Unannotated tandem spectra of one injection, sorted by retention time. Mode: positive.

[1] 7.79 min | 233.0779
#	m/z	Int.
1	101.064	16.9
2	188.093	14.9
3	233.078	100.0

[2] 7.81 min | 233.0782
#	m/z	Int.
1	173.077	15.8
2	233.077	100.0

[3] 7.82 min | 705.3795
#	m/z	Int.
1	195.103	2.7
2	213.999	3.3
3	263.173	3.1
4	283.115	2.7
5	287.140	3.5
6	288.194	3.0
7	305.159	2.7
8	309.133	4.2
9	318.140	2.7
10	321.238	3.3
11	327.137	3.0
12	341.269	2.9
13	407.206	2.6
14	585.432	8.8
15	586.442	6.2
16	604.447	4.1
17	618.219	2.7
18	626.491	3.0
19	673.488	3.1
20	702.488	2.8
21	703.443	3.0
22	705.384	100.0

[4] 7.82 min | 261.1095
#	m/z	Int.
1	146.965	8.0
2	207.145	8.5
3	227.170	14.3
4	236.260	6.2
5	261.111	100.0

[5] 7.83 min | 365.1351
#	m/z	Int.
1	203.106	17.1
2	295.145	17.9
3	299.131	17.9
4	322.095	13.7
5	331.071	18.8
6	350.301	15.4
7	361.235	17.1
8	363.160	8.5
9	363.293	20.5
10	365.137	100.0

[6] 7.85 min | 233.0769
#	m/z	Int.
1	217.078	17.9
2	233.079	100.0

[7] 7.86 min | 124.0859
#	m/z	Int.
1	123.082	25.2
2	123.111	35.1
3	123.987	14.4
4	124.088	100.0

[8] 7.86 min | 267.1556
#	m/z	Int.
1	209.092	10.0
2	231.126	7.1
3	233.914	16.6
4	249.149	19.9
5	267.156	100.0

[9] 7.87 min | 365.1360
#	m/z	Int.
1	95.085	16.6
2	97.066	14.3
3	110.109	20.0
4	177.123	10.3
5	238.985	17.7
6	265.149	13.1
7	347.309	13.1
8	348.319	9.7
9	363.214	17.7
10	363.250	13.7
11	365.132	100.0

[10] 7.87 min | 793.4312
#	m/z	Int.
1	97.062	4.5
2	104.108	3.6
3	199.091	4.3
4	349.197	4.5
5	353.250	3.7
6	385.316	4.3
7	393.198	3.7
8	407.213	4.5
9	449.337	4.5
10	459.273	3.6
11	525.029	4.4
12	563.501	3.8
13	629.453	4.5
14	673.487	13.0
15	674.477	6.5
16	691.487	4.8
17	691.506	4.9
18	692.490	11.0
19	693.496	6.3
20	713.555	6.0
21	714.537	5.8
22	793.432	100.0

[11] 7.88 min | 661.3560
#	m/z	Int.
1	81.028	9.6
2	89.060	9.6
3	117.093	12.6
4	193.088	13.6
5	195.061	14.3
6	233.080	10.6
7	244.197	9.6
8	266.214	11.9
9	275.073	9.6
10	275.185	10.9
11	361.234	9.9
12	387.203	10.2
13	399.191	10.6
14	541.407	22.9
15	541.534	11.3
16	571.319	9.9
17	581.395	13.0
18	623.471	15.7
19	657.549	14.3
20	658.477	17.1
21	659.458	14.3
22	661.355	100.0

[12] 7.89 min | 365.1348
#	m/z	Int.
1	201.932	8.9
2	227.285	2.6
3	236.991	12.8
4	244.014	11.5
5	244.898	9.8
6	246.140	9.8
7	252.232	9.8
8	290.052	12.8
9	331.193	10.6
10	347.287	6.4
11	349.201	10.2
12	363.208	9.8
13	363.371	11.9
14	365.135	100.0

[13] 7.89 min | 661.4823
#	m/z	Int.
1	243.016	6.6
2	267.141	4.5
3	272.174	4.8
4	307.233	5.2
5	331.207	4.2
6	347.227	4.1
7	365.142	4.2
8	381.086	5.3
9	389.255	5.9
10	397.288	4.7
11	442.708	4.7
12	467.310	4.4
13	519.186	4.2
14	541.409	9.1
15	563.372	4.2
16	564.378	4.5
17	582.430	5.2
18	589.057	5.6
19	658.397	5.2
20	658.532	5.6
21	659.544	4.8
22	661.483	100.0

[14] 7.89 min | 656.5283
#	m/z	Int.
1	97.101	12.8
2	117.091	23.1
3	127.149	10.0
4	133.084	21.0
5	175.106	12.8
6	177.112	23.8
7	221.136	13.5
8	225.260	17.4
9	239.154	11.0
10	291.219	11.4
11	313.302	17.8
12	333.124	12.1
13	378.316	9.6
14	379.304	10.3
15	387.798	10.3
16	563.406	11.0
17	635.498	10.3
18	639.496	12.8
19	639.538	11.4
20	641.501	11.0
21	653.485	13.5
22	656.528	100.0

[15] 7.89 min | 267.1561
#	m/z	Int.
1	207.130	14.5
2	267.155	100.0

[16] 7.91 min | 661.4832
#	m/z	Int.
1	100.047	4.9
2	117.091	7.4
3	131.089	4.7
4	159.133	4.7
5	170.093	6.2
6	175.154	4.9
7	177.117	4.9
8	199.087	5.0
9	239.085	4.9
10	265.172	5.0
11	334.164	6.2
12	389.275	6.2
13	412.305	4.7
14	447.294	6.4
15	455.385	5.2
16	526.299	5.5
17	541.396	4.7
18	581.474	5.0
19	644.370	5.5
20	648.684	5.8
21	658.530	5.6
22	661.486	100.0

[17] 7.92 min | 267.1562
#	m/z	Int.
1	109.098	14.1
2	145.102	11.5
3	226.233	13.5
4	249.142	13.0
5	267.155	100.0

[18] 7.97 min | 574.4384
#	m/z	Int.
1	127.113	30.0
2	127.144	27.5
3	205.203	26.2
4	227.135	37.5
5	232.136	25.0
6	233.050	27.5
7	236.137	35.0
8	261.095	30.0
9	298.094	30.0
10	337.106	67.5
11	338.111	58.8
12	402.753	33.7
13	418.254	45.0
14	457.155	27.5
15	493.427	28.7
16	526.701	31.2
17	535.402	30.0
18	543.394	26.2
19	553.168	30.0
20	555.405	35.0
21	571.600	30.0
22	574.433	100.0

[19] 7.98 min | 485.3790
#	m/z	Int.
1	81.031	3.2
2	82.035	2.2
3	101.096	2.4
4	115.077	2.6
5	115.110	10.9
6	116.113	2.5
7	117.089	6.7
8	118.094	2.9
9	164.114	3.1
10	173.155	9.3
11	185.128	2.9
12	229.124	2.3
13	233.132	3.1
14	233.176	5.2
15	249.158	2.4
16	347.266	3.3
17	357.120	2.8
18	371.261	2.3
19	387.270	3.0
20	429.286	2.6
21	483.445	3.0
22	485.380	100.0

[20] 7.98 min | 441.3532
#	m/z	Int.
1	101.070	9.6
2	140.968	1.7
3	147.115	6.2
4	183.099	5.4
5	185.044	6.5
6	200.018	5.4
7	233.114	4.8
8	282.803	6.5
9	342.177	3.9
10	345.260	7.3
11	347.313	6.5
12	361.333	4.5
13	409.338	10.1
14	411.816	4.2
15	422.395	5.6
16	435.140	5.6
17	438.495	5.1
18	439.501	4.5
19	439.772	3.9
20	441.354	100.0

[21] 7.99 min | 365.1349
#	m/z	Int.
1	146.102	10.6
2	173.012	12.7
3	184.073	12.2
4	233.229	13.2
5	307.136	6.3
6	307.182	11.6
7	323.802	12.7
8	345.179	8.5
9	363.190	9.5
10	363.247	9.5
11	365.138	100.0

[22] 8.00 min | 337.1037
#	m/z	Int.
1	95.085	4.0
2	103.052	4.5
3	148.959	3.5
4	189.004	4.3
5	197.226	4.7
6	230.071	3.0
7	291.057	2.3
8	308.996	1.7
9	319.309	4.0
10	320.288	3.7
11	332.982	3.0
12	335.184	6.8
13	337.104	100.0

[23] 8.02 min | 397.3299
#	m/z	Int.
1	132.005	7.6
2	195.075	7.2
3	195.114	9.6
4	201.047	2.4
5	255.211	6.8
6	273.095	9.2
7	323.128	10.8
8	326.794	10.8
9	331.958	10.0
10	351.187	6.8
11	356.823	6.0
12	371.211	8.8
13	392.239	7.2
14	397.328	100.0

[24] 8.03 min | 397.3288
#	m/z	Int.
1	93.058	12.7
2	133.103	9.8
3	199.036	6.5
4	253.975	2.4
5	280.291	11.4
6	281.327	9.0
7	333.807	4.1
8	352.954	7.8
9	365.158	10.2
10	371.836	11.8
11	374.857	5.3
12	397.329	100.0

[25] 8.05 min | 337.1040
#	m/z	Int.
1	121.099	5.6
2	140.066	7.9
3	162.909	4.2
4	169.097	5.6
5	207.101	5.2
6	314.078	5.8
7	319.202	3.7
8	320.285	3.5
9	335.126	3.3
10	335.170	5.2
11	335.199	3.5
12	335.246	4.2
13	337.104	100.0

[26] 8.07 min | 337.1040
#	m/z	Int.
1	86.058	4.3
2	110.071	7.1
3	162.896	3.9
4	177.080	3.9
5	239.139	4.3
6	260.218	4.3
7	268.050	4.5
8	320.111	3.9
9	333.168	2.8
10	335.083	3.7
11	335.186	11.6
12	335.225	11.2
13	335.323	5.9
14	337.103	100.0

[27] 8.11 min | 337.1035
#	m/z	Int.
1	254.049	2.7
2	313.067	6.9
3	316.150	5.2
4	332.954	4.4
5	335.173	2.7
6	335.214	5.0
7	337.106	100.0

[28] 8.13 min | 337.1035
#	m/z	Int.
1	209.228	4.4
2	291.176	8.7
3	310.889	8.4
4	335.050	6.4
5	335.189	8.1
6	335.228	5.7
7	337.105	100.0

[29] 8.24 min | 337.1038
#	m/z	Int.
1	223.039	4.8
2	258.860	8.3
3	298.311	6.3
4	301.089	7.7
5	317.209	4.8
6	335.183	7.7
7	337.104	100.0

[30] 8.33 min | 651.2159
#	m/z	Int.
1	155.033	21.6
2	162.990	23.3
3	189.122	20.7
4	200.134	19.8
5	219.124	23.3
6	307.160	19.8
7	307.192	27.6
8	333.171	25.9
9	337.104	100.0
10	338.110	25.9
11	339.111	26.7
12	339.244	19.8
13	421.339	26.7
14	537.274	20.7
15	549.978	36.2
16	602.596	23.3
17	615.447	21.6
18	639.682	29.3
19	648.465	20.7
20	648.556	20.7
21	648.939	29.3
22	649.466	25.9

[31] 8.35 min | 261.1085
#	m/z	Int.
1	185.885	23.4
2	225.150	15.3
3	237.900	20.7
4	261.110	100.0

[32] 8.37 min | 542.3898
#	m/z	Int.
1	81.030	63.7
2	115.075	42.0
3	115.111	100.0
4	117.092	62.7
5	173.153	77.8
6	174.156	29.2
7	175.133	80.2
8	175.164	16.5
9	185.139	17.5
10	231.194	59.4
11	232.201	23.1
12	233.178	31.6
13	233.211	17.0
14	286.165	17.0
15	291.215	18.4
16	292.221	17.0
17	301.235	17.5
18	307.249	22.6
19	309.225	17.0
20	327.172	16.5
21	407.305	18.9
22	463.401	20.8

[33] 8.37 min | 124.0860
#	m/z	Int.
1	123.093	13.3
2	124.087	100.0

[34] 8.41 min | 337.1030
#	m/z	Int.
1	87.048	4.7
2	91.049	5.7
3	97.066	7.5
4	107.083	4.2
5	109.100	19.0
6	111.077	5.1
7	121.101	4.9
8	137.128	4.9
9	156.137	9.3
10	163.147	7.1
11	165.153	4.5
12	226.206	5.5
13	227.204	4.9
14	247.232	4.7
15	280.279	4.5
16	282.277	7.5
17	296.340	5.1
18	298.311	6.1
19	303.311	4.9
20	321.316	15.4
21	335.217	4.9
22	337.106	100.0

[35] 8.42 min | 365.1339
#	m/z	Int.
1	93.070	13.7
2	138.051	14.1
3	165.128	7.3
4	168.071	9.9
5	173.151	10.3
6	200.999	9.2
7	208.965	5.0
8	243.100	10.3
9	270.190	5.0
10	335.181	8.8
11	347.317	6.9
12	363.214	6.5
13	365.136	100.0

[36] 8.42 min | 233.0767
#	m/z	Int.
1	186.863	9.0
2	188.129	18.7
3	233.077	100.0

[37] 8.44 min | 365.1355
#	m/z	Int.
1	144.111	9.4
2	219.172	13.1
3	249.111	9.0
4	249.149	8.6
5	251.130	11.5
6	254.738	2.5
7	304.316	10.2
8	305.168	8.2
9	318.850	8.2
10	324.175	7.8
11	345.201	9.8
12	347.347	10.2
13	349.205	8.2
14	363.186	7.4
15	363.213	10.7
16	365.137	100.0

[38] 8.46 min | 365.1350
#	m/z	Int.
1	93.043	16.1
2	175.130	16.1
3	243.094	11.7
4	247.091	13.6
5	258.736	3.7
6	263.065	21.0
7	263.127	11.7
8	308.898	17.3
9	333.237	18.5
10	363.174	17.3
11	365.136	100.0

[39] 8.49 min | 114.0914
#	m/z	Int.
1	113.067	23.1
2	114.090	100.0

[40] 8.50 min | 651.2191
#	m/z	Int.
1	217.048	10.5
2	231.050	10.0
3	255.186	11.3
4	333.164	13.0
5	335.188	10.0
6	337.049	12.1
7	337.101	100.0
8	338.050	14.2
9	338.106	15.9
10	338.151	10.9
11	360.129	12.5
12	390.139	10.0
13	391.695	12.1
14	401.355	10.5
15	551.436	20.9
16	552.484	13.4
17	573.431	22.6
18	582.915	15.5
19	583.392	13.0
20	648.253	10.9
21	648.547	10.9
22	649.582	13.0

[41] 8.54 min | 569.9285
#	m/z	Int.
1	81.030	21.7
2	101.095	10.0
3	115.074	18.1
4	115.112	67.4
5	115.139	9.2
6	117.090	79.0
7	118.096	10.1
8	159.138	10.9
9	173.153	100.0
10	175.133	31.7
11	176.138	14.3
12	231.197	17.6
13	233.175	36.2
14	234.180	9.2
15	289.232	9.4
16	291.215	17.2
17	307.251	9.4
18	347.276	10.0
19	371.238	13.4
20	387.254	11.2
21	407.292	12.0
22	429.281	9.2

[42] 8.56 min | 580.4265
#	m/z	Int.
1	115.109	62.6
2	117.093	67.7
3	159.141	31.3
4	173.156	100.0
5	175.131	40.4
6	185.142	30.3
7	214.157	97.0
8	232.203	35.4
9	265.142	50.5
10	268.157	33.3
11	272.201	31.3
12	273.194	32.3
13	289.240	32.3
14	301.213	36.4
15	301.719	35.4
16	337.105	54.5
17	338.112	36.4
18	503.342	34.4
19	570.759	46.5
20	571.416	36.4
21	572.401	40.4
22	577.449	76.8

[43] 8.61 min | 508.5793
#	m/z	Int.
1	95.083	19.5
2	107.069	14.1
3	117.085	22.1
4	175.141	11.4
5	181.051	15.4
6	194.997	16.8
7	198.964	12.1
8	203.146	22.1
9	212.060	17.4
10	231.975	13.4
11	249.143	20.8
12	265.153	23.5
13	266.117	16.8
14	266.202	14.8
15	273.148	18.8
16	337.102	14.8
17	391.310	11.4
18	505.349	14.1
19	506.309	10.7
20	506.557	17.4
21	506.602	15.4
22	508.580	100.0

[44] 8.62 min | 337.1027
#	m/z	Int.
1	87.039	4.8
2	123.104	3.1
3	184.987	4.4
4	195.189	4.5
5	206.203	3.1
6	219.045	3.5
7	275.047	3.5
8	277.085	4.4
9	306.139	3.5
10	319.192	2.9
11	321.309	2.8
12	335.156	3.9
13	335.187	3.4
14	335.216	2.9
15	335.385	4.5
16	337.105	100.0

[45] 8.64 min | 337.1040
#	m/z	Int.
1	101.070	5.0
2	161.066	5.0
3	177.162	4.0
4	218.226	2.5
5	252.135	5.5
6	255.195	3.2
7	262.139	2.7
8	291.118	3.4
9	294.755	3.2
10	295.169	5.5
11	298.167	5.2
12	299.120	3.4
13	317.206	3.5
14	335.179	12.3
15	335.209	5.4
16	337.105	100.0

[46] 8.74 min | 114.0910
#	m/z	Int.
1	111.511	19.1
2	114.091	100.0

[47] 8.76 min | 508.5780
#	m/z	Int.
1	195.081	15.9
2	211.131	10.1
3	221.119	9.4
4	228.232	13.8
5	245.813	10.1
6	249.105	21.7
7	251.004	13.0
8	254.249	21.7
9	265.147	16.7
10	267.156	16.7
11	275.255	14.5
12	281.131	15.9
13	282.321	13.8
14	284.312	14.5
15	293.222	15.9
16	319.801	11.6
17	379.053	17.4
18	379.802	14.5
19	408.791	13.0
20	506.493	9.4
21	506.549	12.3
22	508.580	100.0

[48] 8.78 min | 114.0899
#	m/z	Int.
1	113.395	23.2
2	113.888	22.3
3	114.030	27.7
4	114.092	100.0

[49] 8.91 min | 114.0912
#	m/z	Int.
1	96.082	15.7
2	114.091	100.0

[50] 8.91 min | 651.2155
#	m/z	Int.
1	175.127	8.2
2	189.155	12.9
3	231.199	9.4
4	261.105	10.9
5	307.157	9.4
6	308.149	12.1
7	336.228	8.6
8	337.104	100.0
9	337.189	10.9
10	338.107	27.0
11	339.120	16.8
12	365.139	9.8
13	407.298	8.2
14	429.777	8.6
15	483.122	9.0
16	572.777	17.2
17	648.451	8.2
18	648.715	11.3
19	648.926	10.5
20	649.009	9.8
21	649.283	11.7
22	649.365	9.8

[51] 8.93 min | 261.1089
#	m/z	Int.
1	147.118	15.3
2	149.071	15.8
3	173.133	12.1
4	227.169	26.0
5	261.111	100.0

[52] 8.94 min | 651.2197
#	m/z	Int.
1	103.074	11.0
2	117.092	15.7
3	174.159	12.7
4	190.904	9.7
5	207.156	11.9
6	220.214	12.3
7	262.098	12.7
8	308.150	12.3
9	323.179	10.2
10	325.162	14.0
11	336.182	11.9
12	337.107	100.0
13	337.150	11.0
14	337.183	14.4
15	338.110	12.3
16	340.306	12.7
17	362.246	12.7
18	366.233	10.2
19	375.252	11.0
20	446.203	12.7
21	642.438	10.2
22	648.582	11.0

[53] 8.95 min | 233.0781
#	m/z	Int.
1	178.127	16.8
2	201.113	15.0
3	211.777	5.3
4	217.151	25.7
5	233.080	100.0

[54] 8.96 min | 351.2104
#	m/z	Int.
1	133.087	33.3
2	202.168	27.8
3	275.335	23.6
4	292.200	25.0
5	317.189	18.1
6	333.296	33.3
7	333.412	23.6
8	334.304	31.9
9	335.233	52.7
10	335.273	44.4
11	349.170	100.0
12	349.201	62.5

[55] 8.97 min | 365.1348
#	m/z	Int.
1	126.040	11.9
2	197.088	11.1
3	198.935	13.4
4	215.118	10.7
5	215.174	7.7
6	219.092	8.0
7	249.098	3.8
8	255.001	15.3
9	325.038	13.4
10	351.216	6.1
11	361.793	3.8
12	363.212	8.0
13	365.134	100.0

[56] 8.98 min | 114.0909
#	m/z	Int.
1	113.111	12.1
2	114.090	100.0
3	114.128	18.2

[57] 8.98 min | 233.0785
#	m/z	Int.
1	130.999	19.5
2	151.071	15.6
3	159.085	18.0
4	192.107	30.5
5	193.105	23.4
6	204.100	17.2
7	211.981	15.6
8	231.138	18.8
9	233.078	100.0

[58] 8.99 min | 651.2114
#	m/z	Int.
1	81.035	9.5
2	112.109	7.4
3	115.108	11.2
4	115.138	8.0
5	116.113	9.8
6	117.088	10.7
7	118.095	7.7
8	159.141	8.0
9	173.153	8.0
10	174.161	8.3
11	231.198	9.2
12	233.173	23.4
13	289.248	8.3
14	291.219	7.4
15	292.221	8.3
16	337.102	100.0
17	338.110	16.9
18	339.112	15.1
19	465.340	9.2
20	588.351	8.3
21	644.182	7.4
22	647.917	9.5

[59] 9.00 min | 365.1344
#	m/z	Int.
1	190.892	4.5
2	197.058	7.3
3	201.112	3.7
4	302.127	11.8
5	319.202	5.3
6	360.205	4.5
7	363.217	14.3
8	365.135	100.0

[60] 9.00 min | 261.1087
#	m/z	Int.
1	101.060	10.1
2	178.128	12.5
3	181.011	9.7
4	181.805	6.0
5	201.183	3.6
6	203.094	7.3
7	207.135	8.1
8	225.143	11.3
9	261.108	100.0

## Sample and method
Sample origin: Homo sapiens
MS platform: maXis
Clinical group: healthy
Material: skin swab, lower back
Method: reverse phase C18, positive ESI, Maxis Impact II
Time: Week 12
Project: Lululemon clothes study
